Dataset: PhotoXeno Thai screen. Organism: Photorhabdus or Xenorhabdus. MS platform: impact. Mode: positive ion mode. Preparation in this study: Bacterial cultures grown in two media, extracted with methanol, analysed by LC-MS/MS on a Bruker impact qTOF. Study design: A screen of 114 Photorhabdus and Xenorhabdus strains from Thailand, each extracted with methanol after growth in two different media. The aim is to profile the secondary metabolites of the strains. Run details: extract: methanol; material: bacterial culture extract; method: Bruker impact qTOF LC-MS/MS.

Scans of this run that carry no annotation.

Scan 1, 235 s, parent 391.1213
S (over 30%) at m/z 158.081 257.067.
M (10 to 30%) at m/z 100.075 102.053 112.074 128.070 196.095 244.117.
W (up to 10%) at m/z 97.027 110.060 130.051 130.086 132.103 140.106 149.023 159.084 186.066 208.098 226.110 329.144 373.118 391.125.

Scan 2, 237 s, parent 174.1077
S (over 30%) at m/z 128.107 132.101.
M (10 to 30%) at m/z 103.053 106.064 115.054 117.055 118.065 130.066.
W (up to 10%) at m/z 99.032 104.048 112.076 128.048 128.060 129.054 132.045 137.106 155.060 157.074 159.089 164.087 170.082 171.090.

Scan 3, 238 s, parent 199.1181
S (over 30%) at m/z 103.053 118.064 157.076 158.083.
M (10 to 30%) at m/z 104.049 117.056 130.064 159.088 171.091.
W (up to 10%) at m/z 115.053 119.068 138.091 143.073 144.081 145.077 154.071 156.081 170.084 172.093 183.092 184.099 185.108.

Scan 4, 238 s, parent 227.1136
S (over 30%) at m/z 185.107.
M (10 to 30%) at m/z 144.044 186.111 225.101.
W (up to 10%) at m/z 103.052 105.032 109.039 116.049 118.064 121.076 127.050 130.064 143.072 154.065 156.079 158.098 167.074 168.080 170.060 181.077 181.095 227.116.

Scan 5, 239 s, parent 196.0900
S (over 30%) at m/z 103.053 118.064 157.076 158.084.
M (10 to 30%) at m/z 104.049 117.056 130.065.
W (up to 10%) at m/z 115.054 119.066 144.080 145.075 148.111 154.070 159.087 159.105 164.108 168.080 170.093 171.092 172.112 183.092 184.098.

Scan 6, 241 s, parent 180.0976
S (over 30%) at m/z 95.059 96.078 97.968 100.931 103.053 106.064 115.055 117.069 119.059 121.074 121.089 123.089 128.050 135.092 136.098 137.112 140.048 148.021 164.095 167.004.
M (10 to 30%) at m/z 163.046 170.083.

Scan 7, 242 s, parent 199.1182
S (over 30%) at m/z 103.053 118.064 157.076 158.084.
M (10 to 30%) at m/z 104.049 117.056 130.064 143.073 159.088 171.091.
W (up to 10%) at m/z 115.053 119.068 141.069 144.080 145.075 167.074 168.080 170.060 170.084 183.092 184.099 186.091.

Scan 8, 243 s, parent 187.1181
S (over 30%) at m/z 109.075.
M (10 to 30%) at m/z 110.079 144.044.
W (up to 10%) at m/z 95.058 97.968 103.053 104.048 105.032 106.063 115.053 116.049 117.056 118.063 124.075 127.053 128.051 128.936 132.081 140.109 145.049 171.088 172.100.

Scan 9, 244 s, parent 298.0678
S (over 30%) at m/z 111.090 118.065 120.080 130.064 137.107 144.080 150.116 164.071 182.096 183.091 211.123 256.180.
M (10 to 30%) at m/z 96.080 139.122 145.074 149.106 170.096 172.113 194.097 216.101 220.088 253.136.

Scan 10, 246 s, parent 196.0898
S (over 30%) at m/z 103.053 118.064 157.076 158.083.
M (10 to 30%) at m/z 104.049 117.056 130.064 164.107 171.092.
W (up to 10%) at m/z 98.059 106.063 112.061 115.053 120.079 123.091 141.102 145.074 149.106 150.091 159.087 172.111 184.100.

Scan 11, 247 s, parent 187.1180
S (over 30%) at m/z 109.075.
W (up to 10%) at m/z 95.059 103.053 105.033 110.080 115.052 116.049 118.063 120.080 124.075 128.064 128.936 129.068 130.064 143.072 144.045 144.079 152.062 155.060 167.073 172.099 179.061.

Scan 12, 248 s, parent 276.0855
S (over 30%) at m/z 120.080 122.059 136.075 164.071 170.064 174.091 182.081 191.086 192.094 210.076 212.074 220.088.
M (10 to 30%) at m/z 103.053 110.059 111.044 118.063 133.031 138.091 156.080 209.107 230.085 255.113.

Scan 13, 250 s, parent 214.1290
S (over 30%) at m/z 115.053 128.061 129.068 142.065 143.085 170.096.
M (10 to 30%) at m/z 116.058 153.069 168.081 185.107.
W (up to 10%) at m/z 117.069 127.053 130.072 140.049 141.069 144.086 152.061 154.066 155.062 169.087 171.098 197.107.

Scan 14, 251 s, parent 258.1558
S (over 30%) at m/z 199.123.
M (10 to 30%) at m/z 157.075 158.084 197.107 200.126 229.134 241.134.
W (up to 10%) at m/z 99.091 103.054 118.063 128.062 129.069 130.065 156.080 168.080 170.096 172.076 184.099 198.066 198.093 211.122 213.139.

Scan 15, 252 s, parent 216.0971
S (over 30%) at m/z 115.053 128.061 129.068 142.065 143.085 170.096.
M (10 to 30%) at m/z 116.059 144.087 153.069 155.062 168.081.
W (up to 10%) at m/z 117.068 127.054 130.073 140.049 141.069 145.065 152.061 154.066 167.073 169.087 171.099.

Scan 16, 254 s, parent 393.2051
S (over 30%) at m/z 103.053 169.134 197.128 393.210.
M (10 to 30%) at m/z 102.054 104.056 105.032 129.101 130.085 147.112 258.145 276.155.
W (up to 10%) at m/z 118.032 128.070 134.083 170.138 198.131 204.085 229.101 240.133 310.211 326.171.

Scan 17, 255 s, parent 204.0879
S (over 30%) at m/z 103.053 103.074 105.032 115.053 116.049 117.057 118.064 129.067 130.064 144.080 154.066 155.061 159.011 171.092.
M (10 to 30%) at m/z 105.044 112.110 128.063 154.088 156.081 157.077 190.077 202.077.

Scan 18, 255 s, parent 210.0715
S (over 30%) at m/z 115.053 128.061 129.069 143.085 170.096.
M (10 to 30%) at m/z 96.079 98.059 103.053 104.049 105.032 118.064 120.079 130.065 138.127 140.049 142.064 154.071 156.079 164.070 167.070 168.081 169.089.

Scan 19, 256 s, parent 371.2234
S (over 30%) at m/z 128.069 165.103.
M (10 to 30%) at m/z 97.026 105.032 130.064 130.086 132.043 140.070 157.074 158.060 159.012 163.032 170.096 177.022 181.044 205.016 223.059 229.134 230.117 239.154 243.089 244.117.

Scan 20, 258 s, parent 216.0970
S (over 30%) at m/z 115.053 128.061 129.068 142.065 143.085 170.096.
M (10 to 30%) at m/z 116.058 144.087 153.069 155.063 168.081.
W (up to 10%) at m/z 103.053 117.067 127.054 130.073 140.049 141.069 152.062 154.066 167.073 169.088 171.099.

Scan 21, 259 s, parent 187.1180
S (over 30%) at m/z 118.064 145.075 171.092 172.098.
M (10 to 30%) at m/z 117.057.
W (up to 10%) at m/z 102.045 103.052 104.048 115.054 116.048 119.068 146.079 157.075 173.102.

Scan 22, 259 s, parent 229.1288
S (over 30%) at m/z 185.071 186.091 214.110.
M (10 to 30%) at m/z 115.054 117.068 128.061 129.069 130.066 141.069 144.080 156.081 157.074 158.096 172.099 187.123 200.108 211.123 212.130 215.113.
W (up to 10%) at m/z 103.054 143.072 213.103.

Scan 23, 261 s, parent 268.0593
S (over 30%) at m/z 118.064 176.053 222.059 252.113.
M (10 to 30%) at m/z 98.005 103.053 104.999 120.080 130.065 135.026 164.070 210.066 229.101 236.083 237.089.
W (up to 10%) at m/z 119.067 142.066 157.076 164.107 177.056 223.062 241.134.

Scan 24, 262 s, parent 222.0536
S (over 30%) at m/z 98.005 103.053 105.034 106.065 118.064 124.074 130.065 159.033 176.051 177.137 191.085 192.092.
M (10 to 30%) at m/z 95.059 108.067 109.075 120.081 121.075 149.106 159.013 162.092 179.117 180.103.

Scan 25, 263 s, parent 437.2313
S (over 30%) at m/z 437.236.
M (10 to 30%) at m/z 174.092.
W (up to 10%) at m/z 96.043 96.079 116.069 120.080 128.070 129.053 132.102 140.071 146.081 159.090 175.094 212.127 216.100 230.139 246.112 258.133 273.158 276.144 312.138 319.166.

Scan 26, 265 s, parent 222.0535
S (over 30%) at m/z 98.003 103.052 105.031 115.052 118.065 124.111 130.066 133.073 143.072 151.085 179.121 191.085 192.093.
M (10 to 30%) at m/z 104.047 108.068 117.057 120.079 128.059 134.957 164.095 165.069 177.137.

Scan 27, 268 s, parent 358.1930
S (over 30%) at m/z 116.070.
M (10 to 30%) at m/z 103.053 105.032 120.081 130.085 147.112 156.080 188.109 197.093 213.103 214.087 230.117.
W (up to 10%) at m/z 112.037 128.070 132.080 138.055 140.095 168.088 198.101 212.114 220.087 261.127.

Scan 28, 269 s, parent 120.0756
S (over 30%) at m/z 103.053 105.043 120.079.
M (10 to 30%) at m/z 95.046 104.055 118.068.
W (up to 10%) at m/z 103.078 115.054 117.036.

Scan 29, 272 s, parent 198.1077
S (over 30%) at m/z 96.043 105.032 115.054 128.062 138.091.
M (10 to 30%) at m/z 95.070 98.060 100.074 103.053 107.048 120.080 122.094 124.110 127.054 129.068 144.078 152.107 154.069 155.062 157.075 168.073 171.092.

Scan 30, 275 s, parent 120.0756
S (over 30%) at m/z 103.053.
M (10 to 30%) at m/z 95.051 104.057 105.042 120.078.
W (up to 10%) at m/z 102.046 118.086.

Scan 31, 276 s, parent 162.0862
S (over 30%) at m/z 103.053 120.080.
M (10 to 30%) at m/z 117.056.
W (up to 10%) at m/z 95.047 102.046 104.056 105.043 107.048 115.053 116.050 118.064 119.069 121.082 130.065 132.043 132.080 133.048 140.049 160.077.

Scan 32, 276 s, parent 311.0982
S (over 30%) at m/z 128.036 130.052 132.067 174.043 204.081 221.107.
M (10 to 30%) at m/z 106.064 116.048 131.057 132.044 156.031 176.058 202.037 205.084 206.096 219.092 222.110 232.075 248.071.
W (up to 10%) at m/z 175.046 220.075 222.092.

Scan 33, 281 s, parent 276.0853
S (over 30%) at m/z 110.059 122.060 164.070 170.063 174.092 210.076 212.074.
M (10 to 30%) at m/z 96.043 100.038 104.052 105.033 111.043 118.064 129.053 136.076 138.090 147.058 182.082 191.085 192.066 192.095 220.088.

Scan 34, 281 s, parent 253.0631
S (over 30%) at m/z 183.092 211.123.
M (10 to 30%) at m/z 154.064 155.072.
W (up to 10%) at m/z 108.080 129.069 130.065 133.075 147.091 156.079 161.107 166.066 172.075 182.085 184.096 194.096 207.113 209.108 212.127 229.132 235.108 239.118.

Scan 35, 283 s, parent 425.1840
S (over 30%) at m/z 128.070 197.129 211.145 229.155 298.122 310.213.
M (10 to 30%) at m/z 116.069 147.111 149.073 169.133 183.148 215.138 260.116 281.096 299.126 311.217 344.160 422.204 423.116 423.174 423.212.
W (up to 10%) at m/z 293.126.

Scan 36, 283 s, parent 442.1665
S (over 30%) at m/z 149.074 166.049 184.060 317.116.
M (10 to 30%) at m/z 99.043 105.032 119.048 120.080 128.069 129.102 130.085 132.047 138.054 151.038 169.050 201.123 229.119 264.124 276.155 311.106 357.181 429.169.

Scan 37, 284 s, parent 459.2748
S (over 30%) at m/z 166.050.
M (10 to 30%) at m/z 184.061 442.171.
W (up to 10%) at m/z 96.079 102.052 105.053 118.064 122.059 129.100 130.085 138.054 140.070 146.060 150.090 155.070 167.051 173.082 229.118 239.118 257.129 270.094 443.172.

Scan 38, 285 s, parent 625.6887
S (over 30%) at m/z 625.695.
M (10 to 30%) at m/z 169.097 268.166.
W (up to 10%) at m/z 129.102 141.101 170.101 197.126 216.134 234.145 240.134 240.170 257.128 269.169 310.140 326.170 328.151 559.306 595.310 596.349 596.686 597.019 597.354.

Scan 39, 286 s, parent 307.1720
S (over 30%) at m/z 120.080 121.064 128.081 188.107 248.128.
M (10 to 30%) at m/z 103.053 111.054 128.048 130.052 131.048 146.059 170.096 174.042 189.110 204.081 249.132.
W (up to 10%) at m/z 122.067 132.079 135.079 163.076 221.108 307.176.

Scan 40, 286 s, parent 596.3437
S (over 30%) at m/z 596.350.
M (10 to 30%) at m/z 169.097 268.166.
W (up to 10%) at m/z 129.101 141.102 169.133 170.099 216.135 240.172 258.136 269.168 280.115 328.151 337.173 346.685 391.244 472.277 507.296 529.569 529.818 530.068 540.321.

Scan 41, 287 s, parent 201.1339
S (over 30%) at m/z 118.064 171.092 172.098.
M (10 to 30%) at m/z 145.075.
W (up to 10%) at m/z 102.045 117.056 119.068 146.079 157.076 173.102.

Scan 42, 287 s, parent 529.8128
S (over 30%) at m/z 526.292 529.818.
M (10 to 30%) at m/z 525.288 527.294.
W (up to 10%) at m/z 129.102 141.101 169.097 197.129 257.130 258.134 268.165 271.145 273.161 274.108 280.117 400.748 401.249 435.163 507.985 526.368 527.246 528.293.

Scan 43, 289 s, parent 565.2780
S (over 30%) at m/z 307.176 311.102 565.282.
M (10 to 30%) at m/z 128.071 128.082 196.134 214.145 248.128 258.136 309.179.
W (up to 10%) at m/z 113.058 116.068 120.080 129.101 132.079 212.127 248.069 259.137 280.118 292.116 312.049 323.137.

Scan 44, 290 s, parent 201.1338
S (over 30%) at m/z 118.064 171.092 172.099.
M (10 to 30%) at m/z 145.075.
W (up to 10%) at m/z 102.045 115.053 117.056 119.067 127.054 146.079 154.065 155.060 157.075 173.102.

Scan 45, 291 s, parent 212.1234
S (over 30%) at m/z 96.043 152.106.
M (10 to 30%) at m/z 98.059 115.052 153.110 168.081 170.085 185.108 194.118.
W (up to 10%) at m/z 103.052 105.033 108.078 110.058 120.079 128.062 129.068 130.065 136.074 143.074 154.073 158.096 169.077.

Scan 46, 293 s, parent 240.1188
S (over 30%) at m/z 115.053 154.065 198.055.
M (10 to 30%) at m/z 105.033 127.053 128.049 142.064 152.049 155.060 170.060 180.046.
W (up to 10%) at m/z 103.052 116.055 120.007 120.080 125.039 126.045 130.065 145.064 153.056 199.058 216.065.

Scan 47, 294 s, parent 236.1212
S (over 30%) at m/z 107.048 112.075 144.043.
M (10 to 30%) at m/z 100.074 103.053 105.029 108.051 110.059 115.051 116.049 118.063 120.080 121.027 130.064 141.073 145.048 146.060 149.015 167.073 171.090 185.106.
W (up to 10%) at m/z 96.079.

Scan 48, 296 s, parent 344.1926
S (over 30%) at m/z 198.091 215.118.
M (10 to 30%) at m/z 170.097 199.095 216.121 298.192 344.197.
W (up to 10%) at m/z 130.086 132.043 132.064 142.067 144.080 147.112 162.985 170.154 171.099 172.112 174.055 227.118 280.180 281.164 299.178.

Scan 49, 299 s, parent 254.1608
S (over 30%) at m/z 96.043 110.058 111.043 128.069 129.054 130.064 152.106 194.118 212.126 213.048 214.055 225.138.
M (10 to 30%) at m/z 115.053 123.091 135.091 173.030 177.139 182.097 183.091 197.107 211.122 252.149.

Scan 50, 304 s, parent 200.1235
S (over 30%) at m/z 118.064 158.084.
M (10 to 30%) at m/z 157.076 159.088.
W (up to 10%) at m/z 98.059 103.053 104.048 112.113 115.054 117.056 119.067 126.127 127.053 128.060 130.064 132.080 143.071 145.076 146.096 154.069 155.060 171.092.

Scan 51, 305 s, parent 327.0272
S (over 30%) at m/z 116.015 118.065 162.022 176.053 279.080.
M (10 to 30%) at m/z 98.005 130.064 143.072 144.010 164.070 177.055 222.059.
W (up to 10%) at m/z 115.054 117.018 118.011 120.080 135.026 142.064 149.041 204.048 233.074 280.082.

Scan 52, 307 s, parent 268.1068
S (over 30%) at m/z 120.043 197.107 225.139.
M (10 to 30%) at m/z 106.064 226.142 227.153.
W (up to 10%) at m/z 103.052 115.053 116.049 117.057 118.064 120.079 121.047 121.065 130.063 164.067 167.073 168.080 170.095 198.112 210.127 221.107.

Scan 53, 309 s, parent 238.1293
S (over 30%) at m/z 103.053 104.049 105.032 105.070 115.053 117.056 118.065 120.079 130.064 142.065 157.076 196.088 197.093 218.097 220.112 221.071.
M (10 to 30%) at m/z 116.049 117.067 119.072 191.085 204.080 205.088.

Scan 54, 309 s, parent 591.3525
S (over 30%) at m/z 133.085 284.090 299.110 316.115.
M (10 to 30%) at m/z 110.095 129.100 144.066 177.111 195.063 213.071 220.113 281.126 285.092 300.113 311.105 317.118.
W (up to 10%) at m/z 184.110 235.121 249.093 279.080 325.087 390.258.

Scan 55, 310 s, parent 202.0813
S (over 30%) at m/z 118.064 156.080 184.112.
M (10 to 30%) at m/z 101.072 103.053 117.056 120.080 129.070 143.072 154.066 157.083 199.122.
W (up to 10%) at m/z 96.080 105.031 130.063 130.086 132.081 158.086 170.096 185.116 198.092 202.078.

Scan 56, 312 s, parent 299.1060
S (over 30%) at m/z 105.032 106.064 134.059 135.067 195.062 213.073 225.139 253.133 255.149 299.110.
M (10 to 30%) at m/z 103.053 107.047 118.064 128.052 129.068 130.065 148.100 151.122 157.066 179.087 206.096 257.165.

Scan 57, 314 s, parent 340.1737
S (over 30%) at m/z 112.020 112.086 116.016 158.027 162.022 176.107 215.048 247.021 261.054 293.026 293.094 295.024 340.176.
M (10 to 30%) at m/z 95.059 100.038 120.080 130.049 144.011 189.999 213.102 296.177 337.170.

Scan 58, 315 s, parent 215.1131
S (over 30%) at m/z 103.053 105.032 105.069 115.053 116.049 117.057 118.063 120.080 128.062 129.067 130.065 141.069 146.096 170.097 174.091 185.107 187.087 191.086 198.091 212.118.
M (10 to 30%) at m/z 131.071 155.062.

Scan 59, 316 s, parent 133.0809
S (over 30%) at m/z 103.053 104.057 130.065.
M (10 to 30%) at m/z 95.050 105.044 106.990 108.078 117.057 118.058 131.070.
W (up to 10%) at m/z 97.965 102.044 103.126 106.045 130.038.

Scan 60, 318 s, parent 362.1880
S (over 30%) at m/z 362.191.
M (10 to 30%) at m/z 128.070 132.080 230.118 359.184.
W (up to 10%) at m/z 97.027 130.065 132.066 133.085 144.076 166.090 177.113 187.018 188.105 198.115 202.123 228.102 233.023 234.113 252.122 318.091 359.685.

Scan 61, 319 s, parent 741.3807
S (over 30%) at m/z 741.386.
W (up to 10%) at m/z 116.071 126.087 132.066 133.086 141.101 183.150 201.143 211.141 212.147 219.110 246.132 258.133 279.089 345.181 346.051 352.163 378.237 399.167 452.262 597.222 716.314.

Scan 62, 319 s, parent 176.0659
S (over 30%) at m/z 130.064.
M (10 to 30%) at m/z 103.053 131.067.
W (up to 10%) at m/z 101.003 102.004 102.046 104.054 105.043 105.070 108.083 113.963 117.057 117.071 118.062 122.082 124.077 128.050 129.046 134.023 134.056 144.045 144.081.

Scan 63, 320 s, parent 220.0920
S (over 30%) at m/z 118.065 146.096 173.071.
M (10 to 30%) at m/z 103.053 105.069 120.043 120.079 129.069 130.065 132.044 155.061 174.074 174.091 191.086.
W (up to 10%) at m/z 104.048 105.034 115.053 116.049 117.056 128.061 131.071 189.069.
